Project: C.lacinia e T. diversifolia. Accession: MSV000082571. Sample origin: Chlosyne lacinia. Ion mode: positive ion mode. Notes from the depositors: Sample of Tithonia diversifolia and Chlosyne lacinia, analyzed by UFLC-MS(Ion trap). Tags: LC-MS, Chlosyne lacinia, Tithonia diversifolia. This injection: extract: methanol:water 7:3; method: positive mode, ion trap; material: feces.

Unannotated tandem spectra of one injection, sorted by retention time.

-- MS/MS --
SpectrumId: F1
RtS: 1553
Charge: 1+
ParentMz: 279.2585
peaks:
219.1244 [999] / 149.1632 [414] /
205.1505 [141] / 201.1381 [113] /
167.1291 [58] / 173.1425 [45] /
235.1482 [25]

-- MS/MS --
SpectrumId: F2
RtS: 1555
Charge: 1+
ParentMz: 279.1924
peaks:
219.1280 [999] / 149.1444 [224] /
201.1497 [138] / 205.1609 [107] /
221.0236 [46] / 261.2731 [40] /
243.3047 [31]

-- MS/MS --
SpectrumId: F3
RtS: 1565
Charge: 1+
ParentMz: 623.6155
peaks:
623.3786 [999] / 623.5315 [110]

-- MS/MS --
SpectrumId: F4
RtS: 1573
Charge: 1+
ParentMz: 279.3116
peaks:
219.1318 [999] / 149.1165 [596] /
205.1463 [270] / 247.0545 [145] /
201.0770 [142] / 235.2423 [81] /
220.2104 [43] / 237.2729 [39] /
261.2419 [38] / 215.2421 [36] /
237.9917 [34]

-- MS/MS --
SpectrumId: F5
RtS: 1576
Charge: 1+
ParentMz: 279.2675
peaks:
219.1571 [999] / 149.1277 [355] /
201.0820 [251] / 205.1022 [192] /
223.1110 [135] / 204.1189 [28] /
205.2576 [27]

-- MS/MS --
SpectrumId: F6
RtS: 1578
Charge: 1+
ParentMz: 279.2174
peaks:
219.1079 [999] / 149.1245 [482] /
201.0980 [165] / 220.8669 [46] /
205.1197 [38] / 163.1797 [36] /
232.8359 [26] / 193.1796 [20]

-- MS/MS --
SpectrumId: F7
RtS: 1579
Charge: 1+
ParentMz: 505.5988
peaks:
487.3819 [999] / 413.3084 [827] /
195.0621 [809] / 177.0567 [415] /
351.3470 [260] / 414.3694 [190] /
488.3098 [96] / 432.2584 [68] /
431.3657 [51] / 312.2230 [36] /
333.3669 [31] / 177.9920 [29] /
269.2053 [28] / 352.2849 [22] /
407.4610 [21]

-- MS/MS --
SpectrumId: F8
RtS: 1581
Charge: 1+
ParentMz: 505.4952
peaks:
413.2953 [999] / 487.3689 [929] /
195.0673 [619] / 177.0487 [262] /
351.3933 [258] / 311.3243 [182] /
414.2811 [163] / 488.3422 [82] /
312.3546 [59] / 431.2881 [34] /
196.0859 [21]

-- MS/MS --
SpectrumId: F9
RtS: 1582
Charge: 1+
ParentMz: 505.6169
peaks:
487.3581 [999] / 413.3131 [859] /
195.1049 [644] / 177.0690 [355] /
351.3428 [309] / 414.3456 [95] /
488.3421 [93] / 311.3333 [86] /
312.3128 [49] / 431.3923 [28] /
269.0505 [24]

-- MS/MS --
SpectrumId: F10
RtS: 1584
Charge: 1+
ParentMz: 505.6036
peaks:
487.3239 [999] / 413.2853 [897] /
195.0857 [825] / 177.1045 [272] /
414.3106 [192] / 351.3390 [184] /
488.2754 [122] / 311.3758 [116] /
488.5197 [97] / 431.3615 [75] /
418.3672 [46] / 352.1480 [37] /
277.0231 [33] / 269.1520 [30] /
432.3367 [29] / 251.1172 [20]

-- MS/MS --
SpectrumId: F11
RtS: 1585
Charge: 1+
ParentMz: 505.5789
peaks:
487.3367 [999] / 413.2953 [924] /
195.0760 [761] / 351.3296 [341] /
311.3718 [259] / 177.0618 [183] /
414.3050 [112] / 488.3912 [92] /
487.5014 [90] / 352.3224 [71] /
431.1918 [51]

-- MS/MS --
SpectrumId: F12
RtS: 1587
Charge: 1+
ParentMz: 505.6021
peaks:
487.3658 [999] / 413.2908 [671] /
195.0690 [563] / 177.0578 [256] /
351.2816 [218] / 488.3716 [163] /
311.3634 [141] / 431.3590 [89] /
414.3035 [64] / 333.3678 [37] /
352.1865 [31] / 312.2603 [29]

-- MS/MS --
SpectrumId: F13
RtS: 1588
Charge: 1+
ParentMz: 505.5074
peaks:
487.3088 [999] / 413.2880 [879] /
195.0704 [703] / 311.3145 [248] /
177.0854 [230] / 351.2391 [169] /
414.2434 [106] / 352.2615 [87] /
488.3367 [69] / 431.2727 [50] /
196.1081 [43] / 477.5247 [26] /
316.3356 [25]

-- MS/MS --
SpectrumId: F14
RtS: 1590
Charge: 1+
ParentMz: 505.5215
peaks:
487.3441 [999] / 413.2829 [624] /
195.0846 [547] / 177.1024 [353] /
351.3650 [304] / 311.3492 [192] /
414.2845 [147] / 431.3458 [130] /
488.1734 [78] / 332.2731 [32] /
269.1423 [25] / 488.3246 [24] /
196.0267 [20]

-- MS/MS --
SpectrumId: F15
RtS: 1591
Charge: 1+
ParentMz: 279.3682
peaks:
219.1382 [999] / 149.0854 [484] /
201.1310 [265] / 205.1495 [129] /
191.1796 [26] / 223.1795 [22]

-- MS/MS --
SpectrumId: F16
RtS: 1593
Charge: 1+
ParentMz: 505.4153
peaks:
487.3026 [999] / 413.2937 [926] /
195.0734 [607] / 351.3083 [284] /
311.3797 [187] / 177.0552 [165] /
488.4126 [132] / 414.2723 [51] /
431.2416 [38] / 288.8361 [36] /
459.0256 [22]

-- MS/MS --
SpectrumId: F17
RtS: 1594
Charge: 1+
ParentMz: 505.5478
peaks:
487.3347 [999] / 413.3121 [870] /
195.0663 [639] / 177.0646 [190] /
351.3250 [183] / 488.3741 [82] /
414.3088 [68] / 431.3054 [36] /
311.3015 [35] / 333.2924 [29] /
352.3033 [23]

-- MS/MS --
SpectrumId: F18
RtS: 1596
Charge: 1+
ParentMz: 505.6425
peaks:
413.2979 [999] / 487.3444 [887] /
195.1100 [670] / 351.3318 [282] /
177.0281 [244] / 311.3652 [224] /
414.2579 [167] / 488.3202 [125] /
333.3070 [107] / 431.3648 [54] /
312.3825 [38] / 269.1332 [35] /
425.4919 [30] / 196.0797 [26]

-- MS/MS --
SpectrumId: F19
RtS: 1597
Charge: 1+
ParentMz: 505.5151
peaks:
195.0725 [999] / 413.2986 [963] /
487.3630 [916] / 177.1158 [314] /
311.3198 [171] / 351.3235 [144] /
414.3096 [94] / 312.3816 [58] /
488.4353 [42] / 344.1794 [41] /
196.0741 [37] / 333.3749 [36] /
343.3670 [35] / 488.2303 [32] /
178.1192 [23]

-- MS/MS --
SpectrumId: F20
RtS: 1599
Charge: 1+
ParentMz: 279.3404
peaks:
219.1234 [999] / 205.1311 [240] /
149.1187 [218] / 201.1467 [126] /
233.0549 [33] / 235.2733 [28]

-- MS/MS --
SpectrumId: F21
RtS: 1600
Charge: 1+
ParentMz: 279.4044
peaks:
219.1330 [999] / 149.0891 [745] /
205.1300 [252] / 201.0954 [215] /
159.0828 [91] / 187.0855 [77] /
261.3046 [69] / 245.2735 [44] /
194.0545 [43] / 167.0858 [40] /
215.1165 [35]

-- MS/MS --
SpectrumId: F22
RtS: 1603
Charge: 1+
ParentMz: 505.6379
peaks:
487.3164 [999] / 413.3045 [768] /
195.0759 [719] / 351.3666 [379] /
414.3324 [345] / 177.0363 [231] /
458.8363 [101] / 269.1978 [87] /
464.2657 [83] / 311.3604 [62] /
488.1290 [59] / 333.2921 [51] /
443.4926 [43] / 352.3078 [43] /
457.2735 [39] / 477.8358 [35] /
177.9920 [33] / 488.5614 [30] /
467.5547 [25] / 456.5549 [23] /
368.9922 [21]

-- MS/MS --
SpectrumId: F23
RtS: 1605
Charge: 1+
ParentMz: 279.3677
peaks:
219.1554 [999] / 149.1165 [563] /
205.0946 [401] / 201.1253 [186] /
153.1794 [65] / 223.1480 [61] /
251.1480 [53] / 263.2931 [28] /
237.9923 [28] / 243.1860 [23]

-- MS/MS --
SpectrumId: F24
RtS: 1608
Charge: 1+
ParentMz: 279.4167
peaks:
219.1595 [999] / 205.0996 [342] /
149.1026 [311] / 201.0977 [249] /
171.1722 [29] / 240.1794 [24] /
203.2110 [20]

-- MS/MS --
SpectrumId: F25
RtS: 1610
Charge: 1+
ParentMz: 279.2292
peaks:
219.1666 [999] / 149.1270 [431] /
205.1234 [242] / 201.1460 [224] /
261.2383 [48] / 204.7987 [23] /
243.2839 [22]

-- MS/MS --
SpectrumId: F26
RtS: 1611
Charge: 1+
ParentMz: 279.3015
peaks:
219.1256 [999] / 149.1067 [314] /
205.1036 [214] / 201.1984 [111] /
221.0587 [26]

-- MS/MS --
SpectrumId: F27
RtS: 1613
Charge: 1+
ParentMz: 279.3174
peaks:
219.1337 [999] / 149.1275 [426] /
205.1641 [147] / 201.0489 [72] /
222.2733 [28] / 256.0229 [20]

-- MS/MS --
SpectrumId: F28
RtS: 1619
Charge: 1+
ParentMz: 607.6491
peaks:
607.3607 [999] / 607.5468 [109]

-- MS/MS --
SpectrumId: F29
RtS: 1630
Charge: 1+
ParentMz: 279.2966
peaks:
219.1535 [999] / 149.1476 [606] /
201.1696 [189] / 205.1035 [154] /
236.2105 [38] / 261.2418 [37] /
239.0230 [33] / 165.1483 [26] /
233.0855 [22]

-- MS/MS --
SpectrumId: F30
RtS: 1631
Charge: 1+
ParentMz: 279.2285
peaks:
219.1126 [999] / 149.1129 [461] /
201.1400 [182] / 205.0451 [61] /
243.3044 [53] / 259.9918 [42] /
233.1794 [40]

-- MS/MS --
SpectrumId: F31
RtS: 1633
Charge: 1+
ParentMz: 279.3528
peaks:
219.1516 [999] / 149.1327 [421] /
205.1334 [285] / 201.0451 [137] /
141.0858 [75] / 269.7420 [54] /
215.1483 [31] / 194.0229 [30] /
261.2419 [23]

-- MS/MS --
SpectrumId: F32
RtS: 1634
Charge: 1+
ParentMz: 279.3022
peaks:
219.1384 [999] / 149.1044 [168] /
201.1509 [137] / 204.9223 [42] /
173.1482 [31] / 205.1815 [29] /
247.2107 [29]

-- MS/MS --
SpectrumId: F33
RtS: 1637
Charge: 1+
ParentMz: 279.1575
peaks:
219.1154 [999] / 149.0978 [345] /
205.1034 [307] / 201.1120 [158] /
260.2131 [52] / 191.1635 [38] /
189.2420 [31] / 268.2787 [29] /
262.0232 [28] / 219.9830 [24] /
173.1797 [22]

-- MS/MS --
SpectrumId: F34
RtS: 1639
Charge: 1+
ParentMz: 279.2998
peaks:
219.1272 [999] / 149.1390 [533] /
205.1559 [264] / 201.0978 [247]

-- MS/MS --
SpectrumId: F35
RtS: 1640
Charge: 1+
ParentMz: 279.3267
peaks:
219.1429 [999] / 149.1416 [399] /
205.1595 [155] / 201.0631 [136] /
233.0857 [76] / 242.0266 [55] /
260.1794 [29] / 204.0891 [24] /
147.0859 [21]

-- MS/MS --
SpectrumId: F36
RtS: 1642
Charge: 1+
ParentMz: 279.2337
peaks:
219.1069 [999] / 149.1226 [611] /
205.1387 [216] / 223.0462 [64] /
221.0858 [48] / 201.1507 [28] /
187.1480 [22] / 255.9296 [22]

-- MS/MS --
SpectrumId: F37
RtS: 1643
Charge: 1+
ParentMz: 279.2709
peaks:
219.1381 [999] / 149.1200 [394] /
201.0810 [230] / 205.1154 [103] /
194.1171 [51] / 199.1168 [46] /
190.9981 [35] / 159.1796 [22]

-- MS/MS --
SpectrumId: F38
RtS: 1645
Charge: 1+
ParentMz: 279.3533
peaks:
219.1208 [999] / 149.1090 [291] /
205.1438 [135] / 201.1172 [72]

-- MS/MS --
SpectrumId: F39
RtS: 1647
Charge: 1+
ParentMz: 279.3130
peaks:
219.1278 [999] / 149.1180 [353] /
205.1425 [166] / 204.8221 [59] /
201.1582 [55] / 234.2733 [53] /
222.2418 [46] / 233.1170 [32] /
260.1816 [30]

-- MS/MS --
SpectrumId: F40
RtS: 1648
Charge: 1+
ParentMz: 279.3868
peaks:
219.1174 [999] / 149.1083 [316] /
201.0923 [198] / 205.1890 [174] /
149.9946 [36] / 242.2735 [34] /
233.0227 [22] / 255.8353 [21]

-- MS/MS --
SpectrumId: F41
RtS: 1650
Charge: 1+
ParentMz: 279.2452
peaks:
219.1383 [999] / 149.1204 [404] /
205.0694 [212] / 201.1352 [155] /
200.0857 [31] / 243.1170 [26] /
241.8997 [25] / 209.2418 [23] /
237.9615 [21]

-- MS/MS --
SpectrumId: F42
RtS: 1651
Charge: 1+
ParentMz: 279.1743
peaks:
219.0936 [999] / 149.1418 [451] /
205.0549 [225] / 201.1120 [190] /
233.2733 [87] / 205.2419 [75] /
261.2733 [60] / 251.0541 [21]

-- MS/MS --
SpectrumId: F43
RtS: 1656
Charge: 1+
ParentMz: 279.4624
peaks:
219.1308 [999] / 149.0833 [282] /
201.1155 [181] / 205.1031 [47] /
223.1554 [26]

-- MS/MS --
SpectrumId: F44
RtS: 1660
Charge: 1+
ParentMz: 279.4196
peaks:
219.1454 [999] / 149.1088 [350] /
205.1309 [234] / 201.1028 [173] /
222.2106 [40] / 220.1720 [35] /
191.9921 [23]

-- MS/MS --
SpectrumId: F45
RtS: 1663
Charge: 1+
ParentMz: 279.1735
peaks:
219.1422 [999] / 149.0877 [763] /
201.0940 [234] / 205.0071 [74] /
260.8684 [58] / 193.9610 [39] /
225.0547 [37]

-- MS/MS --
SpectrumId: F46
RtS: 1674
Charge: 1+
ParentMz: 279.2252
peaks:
219.1493 [999] / 149.1915 [257] /
201.1762 [162] / 205.1820 [149] /
191.1447 [46] / 243.1512 [36] /
261.3044 [28]

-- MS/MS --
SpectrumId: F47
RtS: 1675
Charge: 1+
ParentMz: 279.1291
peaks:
219.0953 [999] / 149.1332 [455] /
205.1384 [191] / 201.1386 [84] /
261.3228 [49] / 223.1484 [47] /
191.1811 [46]

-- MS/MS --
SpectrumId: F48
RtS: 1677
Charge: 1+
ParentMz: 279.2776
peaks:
219.1193 [999] / 149.1358 [460] /
205.2112 [151] / 201.1207 [128] /
269.2418 [32] / 256.2466 [22] /
241.0855 [21]

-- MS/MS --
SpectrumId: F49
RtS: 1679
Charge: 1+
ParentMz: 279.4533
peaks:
219.1496 [999] / 149.0722 [404] /
205.1414 [246] / 201.0895 [238] /
238.8980 [26]

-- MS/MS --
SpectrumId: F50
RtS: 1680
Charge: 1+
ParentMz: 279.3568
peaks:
219.1246 [999] / 149.1033 [607] /
205.1163 [199] / 201.0548 [85] /
223.2471 [59] / 195.2421 [57] /
163.2098 [52] / 243.3049 [26]

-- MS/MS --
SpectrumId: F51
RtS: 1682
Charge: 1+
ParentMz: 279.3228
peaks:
219.1507 [999] / 149.1133 [292] /
205.1739 [245] / 201.0539 [117] /
204.9276 [62] / 259.1949 [35] /
167.0858 [26]
